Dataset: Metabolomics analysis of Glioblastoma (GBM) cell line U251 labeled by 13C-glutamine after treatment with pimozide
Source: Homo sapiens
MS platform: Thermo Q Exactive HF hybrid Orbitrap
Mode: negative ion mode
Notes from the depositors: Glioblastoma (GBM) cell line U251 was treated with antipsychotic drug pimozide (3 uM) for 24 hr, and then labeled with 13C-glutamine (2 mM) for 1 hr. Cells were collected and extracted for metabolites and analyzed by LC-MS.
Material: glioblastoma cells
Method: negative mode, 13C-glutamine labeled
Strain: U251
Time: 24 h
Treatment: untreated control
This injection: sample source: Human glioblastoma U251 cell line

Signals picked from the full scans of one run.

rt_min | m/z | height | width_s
8.41 | 368.999 | 3.2e5 | 4
8.46 | 399.009 | 1.8e5 | 4
8.47 | 527.969 | 4.8e5 | 33
8.49 | 504.942 | 1.6e5 | 25
8.55 | 482.960 | 1.0e6 | 41
8.55 | 506.990 | 4.0e5 | 47
8.58 | 213.085 | 5.4e5 | 4
8.58 | 87.009 | 2.5e5 | 314
8.61 | 264.951 | 4.8e5 | 4
8.69 | 222.049 | 6.6e5 | 5
8.69 | 309.131 | 1.9e5 | 4
8.69 | 155.059 | 1.5e5 | 5
8.70 | 328.027 | 3.8e5 | 5
8.70 | 421.158 | 1.6e5 | 5
8.72 | 131.082 | 7.4e5 | 5
8.72 | 241.091 | 6.6e5 | 5
8.74 | 388.944 | 3.4e5 | 6
8.80 | 485.198 | 3.0e5 | 4
8.80 | 72.993 | 2.5e5 | 57
8.82 | 209.934 | 1.8e5 | 28
8.83 | 165.019 | 5.3e5 | 2
8.83 | 567.915 | 3.7e5 | 3
8.83 | 618.921 | 2.9e5 | 1
8.83 | 133.014 | 2.9e5 | 2
8.83 | 147.030 | 2.4e5 | 2
8.83 | 129.019 | 2.1e5 | 76
8.83 | 227.985 | 1.9e5 | 73
8.83 | 326.940 | 1.8e5 | 1
8.83 | 283.454 | 1.7e5 | 4
8.83 | 244.996 | 1.6e5 | 2
8.83 | 224.989 | 5.4e5 | 89
8.83 | 117.019 | 4.0e5 | 25
8.83 | 119.035 | 2.4e5 | 13
8.83 | 161.046 | 1.5e5 | 16
8.84 | 306.076 | 2.6e5 | 1
8.84 | 134.047 | 4.6e5 | 4
8.84 | 329.085 | 4.4e5 | 3
8.85 | 326.110 | 3.0e5 | 3
8.88 | 418.955 | 1.9e5 | 4
8.91 | 117.056 | 2.3e5 | 9
8.92 | 216.087 | 5.1e5 | 5
8.94 | 282.084 | 1.3e6 | 2
8.94 | 267.073 | 3.2e5 | 3
8.95 | 267.016 | 2.4e5 | 25
8.96 | 316.531 | 1.6e5 | 2
8.99 | 302.966 | 4.9e5 | 76
8.99 | 173.045 | 1.9e5 | 35
9.06 | 132.868 | 4.3e5 | 24
9.07 | 136.863 | 1.7e5 | 23
9.12 | 134.865 | 4.1e5 | 24
9.18 | 292.070 | 7.5e5 | 3
9.18 | 256.093 | 1.5e5 | 3
9.21 | 190.018 | 1.8e5 | 10
9.23 | 145.051 | 3.4e5 | 97
9.23 | 338.037 | 3.3e5 | 6
9.23 | 142.982 | 7.1e5 | 70
9.23 | 195.013 | 4.5e5 | 88
9.23 | 156.998 | 2.2e5 | 101
9.23 | 101.024 | 1.6e5 | 305
9.23 | 232.059 | 1.0e6 | 5
9.23 | 262.055 | 1.5e5 | 5
9.23 | 246.074 | 2.3e5 | 5
9.24 | 232.924 | 3.1e5 | 42
9.24 | 260.059 | 2.5e5 | 5
9.34 | 309.112 | 1.6e5 | 4
9.37 | 131.035 | 1.3e6 | 7
9.47 | 286.911 | 4.7e5 | 74
9.47 | 481.976 | 4.4e5 | 42
9.47 | 288.908 | 2.9e5 | 46
9.55 | 382.550 | 4.1e5 | 7
9.57 | 191.082 | 1.6e5 | 6
9.58 | 72.993 | 2.6e5 | 35
9.66 | 277.059 | 6.4e5 | 3
9.71 | 136.863 | 1.5e5 | 87
9.74 | 144.978 | 7.6e5 | 87
9.75 | 364.082 | 1.6e5 | 3
9.76 | 176.949 | 3.6e5 | 55
9.80 | 228.980 | 1.2e6 | 94
9.81 | 308.953 | 1.8e5 | 34
9.81 | 246.990 | 1.8e5 | 53
9.84 | 304.962 | 5.1e5 | 67
9.84 | 132.953 | 2.3e5 | 59
9.84 | 212.926 | 3.8e5 | 43
9.84 | 230.976 | 2.7e5 | 75
9.84 | 170.014 | 1.7e5 | 45
9.86 | 60.016 | 3.1e5 | 61
9.87 | 278.114 | 1.9e5 | 3
9.87 | 178.945 | 1.9e5 | 44
9.90 | 158.993 | 1.7e5 | 82
9.94 | 210.931 | 9.6e5 | 75
9.94 | 248.986 | 3.8e5 | 69
10.02 | 428.084 | 1.5e5 | 5
10.03 | 370.136 | 2.1e5 | 4
10.03 | 146.082 | 5.3e5 | 4
10.03 | 459.195 | 7.1e5 | 3
10.03 | 300.106 | 3.7e5 | 4
10.03 | 332.096 | 3.4e5 | 6
10.03 | 88.040 | 3.1e5 | 4
10.03 | 318.082 | 2.0e5 | 4
10.04 | 256.076 | 9.2e5 | 6
10.04 | 388.143 | 1.8e5 | 4
10.04 | 348.112 | 1.4e6 | 5
10.04 | 286.090 | 9.6e5 | 4
10.04 | 281.099 | 6.5e5 | 6
10.04 | 255.083 | 3.1e5 | 6
10.04 | 408.078 | 2.3e5 | 4
10.04 | 396.060 | 2.2e5 | 6
10.04 | 440.221 | 1.7e5 | 3
10.05 | 60.016 | 4.3e5 | 16
10.06 | 521.982 | 3.3e5 | 72
10.06 | 172.013 | 1.6e5 | 2
10.06 | 392.068 | 8.5e5 | 5
10.08 | 155.002 | 7.6e5 | 299
10.18 | 100.968 | 2.3e5 | 77
10.19 | 173.006 | 1.7e5 | 62
10.19 | 204.087 | 2.0e5 | 5
10.23 | 212.927 | 3.5e5 | 32
10.26 | 232.924 | 1.9e5 | 32
10.31 | 174.956 | 8.4e5 | 71
10.31 | 217.003 | 4.1e5 | 71
10.31 | 306.958 | 3.4e5 | 32
10.32 | 202.987 | 1.6e6 | 72
10.32 | 304.962 | 4.9e5 | 33
10.36 | 132.953 | 2.1e5 | 42
10.37 | 157.872 | 1.7e5 | 35
10.42 | 211.040 | 7.1e5 | 69
10.42 | 172.010 | 2.1e5 | 59
10.47 | 176.039 | 3.5e5 | 5
10.47 | 210.931 | 1.1e6 | 37
10.47 | 286.911 | 4.2e5 | 32
10.47 | 288.908 | 2.8e5 | 31
10.49 | 170.014 | 1.7e5 | 37
10.49 | 145.051 | 6.3e5 | 8
10.52 | 155.874 | 2.1e5 | 35
10.55 | 302.966 | 4.8e5 | 33
10.60 | 209.934 | 2.0e5 | 38
10.67 | 168.836 | 2.5e5 | 11
10.68 | 170.833 | 3.9e5 | 11
10.69 | 172.831 | 2.8e5 | 11
10.70 | 130.957 | 2.4e5 | 83
10.71 | 203.022 | 2.6e5 | 55
10.72 | 174.992 | 1.0e6 | 56
10.72 | 159.015 | 1.5e5 | 56
10.73 | 61.988 | 1.5e6 | 126
10.75 | 157.051 | 2.2e5 | 9
10.75 | 160.976 | 3.2e5 | 52
10.75 | 144.999 | 3.0e5 | 52
10.75 | 240.981 | 1.6e5 | 48
10.76 | 129.005 | 1.7e5 | 47
10.77 | 189.007 | 9.5e5 | 58
10.79 | 254.997 | 2.0e5 | 47
10.81 | 188.011 | 1.1e6 | 58
10.81 | 271.069 | 1.8e5 | 3
10.81 | 331.078 | 1.8e5 | 3
10.82 | 259.131 | 1.8e5 | 3
10.88 | 332.059 | 1.7e5 | 2
10.89 | 181.051 | 2.3e5 | 3
10.89 | 169.995 | 1.9e5 | 48
11.08 | 259.130 | 2.6e5 | 3
11.10 | 60.016 | 3.9e5 | 78
11.16 | 191.058 | 1.7e5 | 4
11.20 | 129.056 | 1.1e6 | 10
11.20 | 172.831 | 2.5e5 | 67
11.22 | 170.833 | 3.7e5 | 66
11.43 | 168.836 | 2.4e5 | 66
11.47 | 189.077 | 2.5e5 | 3
11.59 | 96.960 | 3.8e5 | 1
11.62 | 60.016 | 4.0e5 | 16
11.74 | 172.098 | 2.2e5 | 3
11.76 | 171.066 | 1.7e5 | 5
11.81 | 129.056 | 1.2e6 | 9
11.86 | 201.077 | 2.0e5 | 5
11.87 | 198.041 | 1.9e5 | 3
11.87 | 157.087 | 1.7e5 | 3
11.96 | 218.103 | 4.0e5 | 3
12.07 | 207.031 | 2.3e5 | 6
12.09 | 72.993 | 2.9e5 | 93
12.12 | 218.103 | 6.1e5 | 3
12.13 | 212.927 | 1.9e5 | 71
12.14 | 288.908 | 1.7e5 | 46
12.14 | 286.911 | 2.9e5 | 47
12.16 | 159.066 | 6.6e5 | 7
12.16 | 157.872 | 1.6e5 | 46
12.17 | 155.874 | 2.2e5 | 53
12.17 | 211.041 | 4.4e5 | 47
12.18 | 171.066 | 2.5e5 | 7
12.21 | 148.011 | 2.2e5 | 14
12.22 | 193.017 | 6.2e5 | 199
12.22 | 195.013 | 7.4e5 | 7
12.22 | 207.049 | 8.7e5 | 4
12.22 | 187.043 | 5.8e5 | 7
12.22 | 267.016 | 5.5e5 | 4
12.22 | 304.962 | 4.1e5 | 50
12.22 | 227.985 | 3.9e5 | 5
12.22 | 96.976 | 3.1e5 | 14
12.22 | 244.995 | 2.8e5 | 4
12.23 | 297.026 | 7.2e5 | 5
12.23 | 356.993 | 6.6e5 | 5
12.23 | 224.989 | 5.8e5 | 135
12.23 | 150.007 | 5.0e5 | 56
